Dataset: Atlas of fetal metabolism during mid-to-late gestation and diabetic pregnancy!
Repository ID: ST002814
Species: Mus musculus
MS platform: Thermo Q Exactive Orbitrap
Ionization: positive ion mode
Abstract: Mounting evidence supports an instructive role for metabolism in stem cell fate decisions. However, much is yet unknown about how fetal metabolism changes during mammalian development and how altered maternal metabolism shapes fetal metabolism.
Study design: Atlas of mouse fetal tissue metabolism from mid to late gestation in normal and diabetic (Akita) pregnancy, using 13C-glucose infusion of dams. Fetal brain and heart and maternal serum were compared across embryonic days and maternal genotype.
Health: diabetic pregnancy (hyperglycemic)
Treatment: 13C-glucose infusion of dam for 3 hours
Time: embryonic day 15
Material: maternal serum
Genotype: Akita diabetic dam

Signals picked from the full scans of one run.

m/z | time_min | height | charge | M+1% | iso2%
171.105 | 26.48 | 5.1e3 | - | - | -
366.209 | 26.48 | 4.2e3 | - | - | -
408.366 | 26.48 | 4.1e3 | - | - | -
212.064 | 26.53 | 2.2e4 | - | - | -
316.283 | 26.53 | 4.5e3 | - | - | -
155.081 | 26.53 | 4.0e3 | - | - | -
117.091 | 26.59 | 5.0e3 | - | - | -
223.168 | 26.59 | 4.7e3 | - | - | -
460.032 | 26.65 | 4.2e3 | - | - | -
241.144 | 26.65 | 4.2e3 | - | - | -
111.080 | 26.71 | 4.7e3 | - | - | -
212.053 | 26.77 | 9.7e3 | - | - | -
170.154 | 26.77 | 4.1e3 | - | - | -
238.199 | 26.77 | 3.4e3 | - | - | -
382.039 | 26.83 | 4.2e3 | - | - | -
344.033 | 26.83 | 3.5e3 | - | - | -
136.104 | 26.89 | 4.4e3 | - | - | -
239.178 | 26.89 | 3.6e3 | - | - | -
212.128 | 26.95 | 3.6e4 | - | - | -
212.105 | 26.95 | 3.2e4 | - | - | -
225.184 | 26.95 | 4.4e3 | - | - | -
280.153 | 26.95 | 3.9e3 | - | - | -
226.097 | 27.06 | 5.4e3 | - | - | -
138.091 | 27.06 | 4.1e3 | - | - | -
91.054 | 27.12 | 5.3e3 | - | - | -
224.090 | 27.12 | 3.8e3 | - | - | -
538.010 | 27.18 | 4.3e3 | - | - | -
257.221 | 27.18 | 4.0e3 | - | - | -
205.143 | 27.18 | 4.0e3 | - | - | -
240.122 | 27.24 | 3.5e3 | - | - | -
570.455 | 27.29 | 4.8e3 | - | - | -
366.209 | 27.29 | 3.9e3 | - | - | -
110.060 | 27.53 | 3.8e3 | - | - | -
216.231 | 27.58 | 4.8e3 | - | - | -
185.092 | 27.58 | 4.0e3 | - | - | -
171.120 | 27.70 | 6.4e3 | - | - | -
212.177 | 27.76 | 4.2e4 | - | - | -
171.172 | 27.76 | 1.3e4 | - | - | -
